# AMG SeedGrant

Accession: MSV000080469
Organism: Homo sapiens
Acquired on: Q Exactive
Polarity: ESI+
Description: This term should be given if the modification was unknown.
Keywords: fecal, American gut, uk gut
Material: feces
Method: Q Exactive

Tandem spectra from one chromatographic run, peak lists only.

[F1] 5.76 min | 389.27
147.1166  2,
211.1484  2,
213.1630  3,
215.1791  10,
229.1584  3,
231.1741  4,
261.1850  3,
307.2407  3,
325.2522  100,
335.2366  10,
353.2469  33,
371.2576  68,
389.2698  9

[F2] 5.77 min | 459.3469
95.0860  6,
109.1014  4,
119.0857  8,
121.1012  6,
135.1169  4,
145.1009  4,
149.1324  14,
161.1322  6,
165.0911  6,
173.1326  5,
175.1480  11,
177.1637  100,
189.1636  22,
191.1792  6,
201.1633  4,
203.1792  20,
219.1743  5,
265.1796  7,
377.3209  5,
395.3292  7,
423.3279  4,
441.3360  39

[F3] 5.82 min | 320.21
81.0704  22,
123.1169  100,
183.1378  13,
243.1588  44

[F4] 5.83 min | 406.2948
147.1167  4,
149.1325  3,
307.2417  2,
325.2522  34,
335.2365  4,
353.2472  12,
371.2578  100,
389.2682  43,
406.2953  3

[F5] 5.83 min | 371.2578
145.1011  11,
147.1167  31,
159.1167  3,
161.1324  4,
165.1273  6,
197.1322  2,
199.1479  5,
211.1481  4,
213.1635  4,
229.1583  2,
243.1375  3,
245.1534  2,
307.2416  11,
317.2260  2,
325.2523  100,
335.2364  12,
353.2471  24,
371.2577  68

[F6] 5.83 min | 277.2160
79.0548  3,
81.0704  9,
93.0704  7,
95.0859  6,
105.0699  3,
107.0859  7,
109.1017  5,
119.0857  4,
121.1013  12,
133.1011  7,
135.1169  15,
147.1166  7,
149.1324  11,
161.1327  6,
163.1479  4,
175.1482  4,
217.1952  4,
235.1696  5,
241.1948  4,
245.1397  6,
259.2054  12,
277.2161  100

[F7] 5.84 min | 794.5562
325.2522  19,
335.2370  2,
353.2469  9,
371.2578  91,
389.2683  100,
406.2949  56

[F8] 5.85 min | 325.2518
95.0861  1,
105.0702  1,
107.0857  1,
109.1014  1,
121.1014  1,
123.1171  2,
145.1011  7,
147.1168  19,
159.1167  2,
161.1323  2,
165.1273  4,
197.1323  2,
199.1480  3,
201.1633  1,
211.1479  2,
213.1637  3,
215.1791  2,
229.1583  1,
255.2102  2,
265.1405  2,
307.2417  12,
325.2523  100

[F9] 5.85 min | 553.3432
268.1693  100,
286.1799  54,
433.2201  3,
493.2404  4

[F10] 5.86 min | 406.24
147.1167  4,
307.2422  3,
325.2522  36,
335.2365  4,
353.2470  12,
371.2577  100,
389.2681  46

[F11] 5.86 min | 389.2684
145.1011  4,
147.1168  11,
165.1275  3,
199.1479  2,
307.2416  6,
325.2523  70,
335.2368  8,
353.2472  22,
371.2578  100,
389.2681  5

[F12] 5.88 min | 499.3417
111.0807  70,
149.1325  29,
159.1167  19,
161.1324  41,
173.1324  39,
175.1480  19,
177.1638  14,
187.1479  32,
189.1637  42,
201.1637  45,
203.1793  27,
207.1743  54,
215.1790  17,
219.1738  16,
221.1535  20,
233.1534  32,
247.1690  45,
393.3152  31,
435.3254  32,
453.3358  62,
481.3311  100,
499.3425  45
